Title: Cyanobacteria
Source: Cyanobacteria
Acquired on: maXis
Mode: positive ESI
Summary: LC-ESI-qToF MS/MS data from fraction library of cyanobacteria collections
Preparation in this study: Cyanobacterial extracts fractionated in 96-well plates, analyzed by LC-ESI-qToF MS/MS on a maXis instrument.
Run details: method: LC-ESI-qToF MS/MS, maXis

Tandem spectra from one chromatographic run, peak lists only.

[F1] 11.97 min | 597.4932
(597.488 100), (595.482 1)

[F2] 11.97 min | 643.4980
(643.491 100), (641.526 13), (641.473 11), (347.267 5), (195.064 3), (583.472 3), (584.472 3), (523.453 3), (585.486 3), (545.470 3), (235.092 2), (101.058 2), (105.071 2), (141.046 2)

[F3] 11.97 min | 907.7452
(907.736 100), (226.949 4), (277.177 2), (655.485 2), (277.143 2), (362.129 1), (905.435 1), (657.507 1), (567.261 1), (905.524 1), (327.219 1), (774.563 1), (539.402 1), (632.253 1)

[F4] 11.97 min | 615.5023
(613.478 100), (615.495 87), (612.531 13), (612.457 8), (556.494 5), (613.395 5), (611.521 5), (554.448 4), (546.476 4), (147.116 4), (555.474 4), (597.528 4), (217.104 4), (349.203 4)

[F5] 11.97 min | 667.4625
(597.483 100), (667.455 60), (598.485 42), (599.497 8), (439.247 6), (602.480 5), (665.528 5), (665.471 4), (227.967 4), (601.476 3), (410.290 3), (242.213 3), (193.166 3), (441.253 3)

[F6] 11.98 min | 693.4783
(693.471 100), (691.489 17), (418.262 11), (343.217 11), (690.438 11), (690.789 10), (141.063 10), (362.925 10), (130.083 10), (226.958 9), (235.108 9), (163.058 9), (333.240 9), (637.486 9)

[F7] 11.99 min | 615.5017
(613.478 100), (615.496 92), (612.526 8), (611.525 7), (354.302 5), (539.453 5), (612.193 5), (119.082 5), (555.524 4), (604.809 4), (576.514 4), (149.134 4), (161.131 4), (613.400 4)

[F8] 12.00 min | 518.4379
(518.434 100), (515.440 31), (270.317 15), (515.361 11), (516.436 11), (516.350 9), (319.140 7), (152.070 6), (187.134 6), (362.937 6), (185.125 6), (226.943 6), (381.314 6), (479.327 6)

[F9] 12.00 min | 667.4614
(597.485 100), (598.491 62), (667.455 58), (602.487 19), (601.482 19), (534.502 18), (665.488 18), (599.485 15), (665.532 13), (664.582 13), (226.951 12), (664.473 11), (603.501 9), (397.185 9)

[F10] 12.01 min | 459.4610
(459.457 100), (441.446 34), (123.115 16), (442.450 15), (111.116 12), (331.347 11), (109.100 11), (181.195 11), (121.102 10), (137.129 9), (249.255 9), (415.422 9), (457.308 8), (226.952 8)

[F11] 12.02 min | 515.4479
(515.444 100), (495.502 12), (494.493 11), (513.515 9), (512.501 7), (512.440 6), (253.271 6), (271.285 5), (513.437 5), (242.248 5), (252.262 4), (243.255 4), (318.781 4), (474.446 4)

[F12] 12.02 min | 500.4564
(500.449 100), (226.950 39), (498.582 14), (158.963 11), (204.190 11), (497.573 10), (498.394 9), (413.761 8), (497.445 8), (498.318 8), (413.137 8), (415.236 8), (470.319 8), (459.364 7)

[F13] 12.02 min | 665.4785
(597.484 100), (598.488 63), (495.266 42), (663.465 37), (439.206 13), (607.384 13), (440.210 13), (665.474 13), (362.924 12), (551.327 12), (369.258 11), (511.558 10), (368.112 10), (648.731 10)

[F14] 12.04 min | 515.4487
(515.444 100), (494.498 6), (513.440 5), (512.500 5), (270.271 4), (512.443 3), (513.508 3), (500.466 3), (288.287 2), (473.367 2), (452.471 2), (513.092 2), (304.291 2), (330.272 2)

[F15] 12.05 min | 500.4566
(500.451 100), (226.953 38), (362.927 18), (497.450 12), (482.469 12), (497.571 12), (188.154 9), (273.180 9), (147.936 8), (202.168 8), (498.473 8), (287.203 8), (347.290 8), (490.366 7)

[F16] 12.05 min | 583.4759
(583.469 100), (515.443 28), (581.456 22), (580.460 20), (516.440 19), (580.646 12), (254.292 11), (581.363 10), (331.289 9), (546.852 9), (173.092 9), (400.325 9), (528.509 9), (562.479 9)

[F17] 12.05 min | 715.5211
(715.511 100), (713.551 45), (595.474 19), (441.253 17), (655.493 15), (442.315 14), (462.312 12), (656.498 12), (125.099 12), (441.319 12), (712.539 11), (375.229 11), (313.279 11), (494.566 11)

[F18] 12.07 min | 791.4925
(489.375 100), (487.360 65), (493.407 38), (490.380 24), (789.838 23), (789.769 23), (347.279 21), (235.149 20), (227.003 17), (657.661 15), (788.887 15), (488.361 15), (491.381 15), (348.280 14)

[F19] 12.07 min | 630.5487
(628.680 100), (627.650 46), (175.208 31), (363.015 31), (317.294 23), (385.383 23), (122.083 21), (358.293 21), (499.031 21), (628.753 21), (179.222 21), (211.209 21), (628.535 20), (614.689 19)

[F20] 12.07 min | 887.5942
(757.701 100), (758.705 71), (227.003 65), (631.499 56), (885.878 53), (884.838 52), (885.779 46), (818.692 38), (261.284 35), (632.499 31), (818.737 31), (609.400 30), (313.354 27), (465.414 27)

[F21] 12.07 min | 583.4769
(581.586 100), (580.605 79), (581.578 74), (581.780 65), (492.655 49), (516.579 45), (412.433 41), (178.129 32), (396.398 31), (540.959 31), (580.475 30), (159.097 30), (312.008 28), (441.488 28)

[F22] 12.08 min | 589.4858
(587.603 100), (587.551 8), (587.757 5), (587.511 4), (141.134 4), (586.609 4), (354.239 3), (281.962 3), (433.390 3), (523.601 3), (529.540 3), (528.590 3), (253.305 3), (298.340 3)

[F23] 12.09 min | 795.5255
(493.523 100), (792.857 54), (793.886 49), (465.480 37), (791.856 28), (489.494 26), (494.534 18), (465.517 17), (136.177 16), (466.479 15), (483.496 15), (493.573 14), (792.961 12), (487.472 12)

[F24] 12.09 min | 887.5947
(757.876 100), (758.880 66), (818.873 28), (817.880 23), (631.639 19), (758.945 18), (885.062 18), (759.892 17), (759.324 15), (885.987 15), (191.237 14), (465.526 14), (885.913 14), (632.649 13)

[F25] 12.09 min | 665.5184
(597.765 100), (598.763 64), (663.777 48), (663.829 33), (439.410 29), (495.500 25), (227.064 25), (383.318 23), (397.488 20), (607.686 19), (235.246 17), (391.450 16), (662.772 16), (662.819 16)

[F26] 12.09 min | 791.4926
(489.488 100), (789.945 52), (493.527 46), (487.470 46), (465.478 43), (778.834 30), (490.491 28), (353.405 25), (117.049 24), (788.024 24), (95.131 23), (471.537 22), (655.793 22), (789.002 22)

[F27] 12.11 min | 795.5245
(465.375 100), (493.412 99), (163.074 71), (793.756 66), (791.703 63), (793.699 48), (792.726 47), (749.672 37), (724.678 36), (777.681 36), (466.371 35), (487.362 33), (163.152 32), (397.384 31)

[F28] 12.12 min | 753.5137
(751.702 100), (451.383 52), (227.008 52), (235.152 50), (127.106 48), (709.543 48), (685.605 46), (710.547 45), (711.548 44), (750.749 41), (712.533 41), (117.100 36), (218.980 36), (482.577 35)

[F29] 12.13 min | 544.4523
(513.961 100), (145.139 96), (525.596 93), (388.468 89), (465.095 89), (351.263 82), (403.408 82), (284.319 80), (150.172 76), (177.041 71), (406.071 71), (280.325 67), (358.421 67), (476.514 67)

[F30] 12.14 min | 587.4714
(587.464 100), (584.473 29), (585.474 10), (583.468 6), (489.387 2), (306.175 2), (105.071 1), (235.132 1), (406.244 1), (472.128 1), (173.086 1), (545.455 1), (558.750 1), (270.032 1)
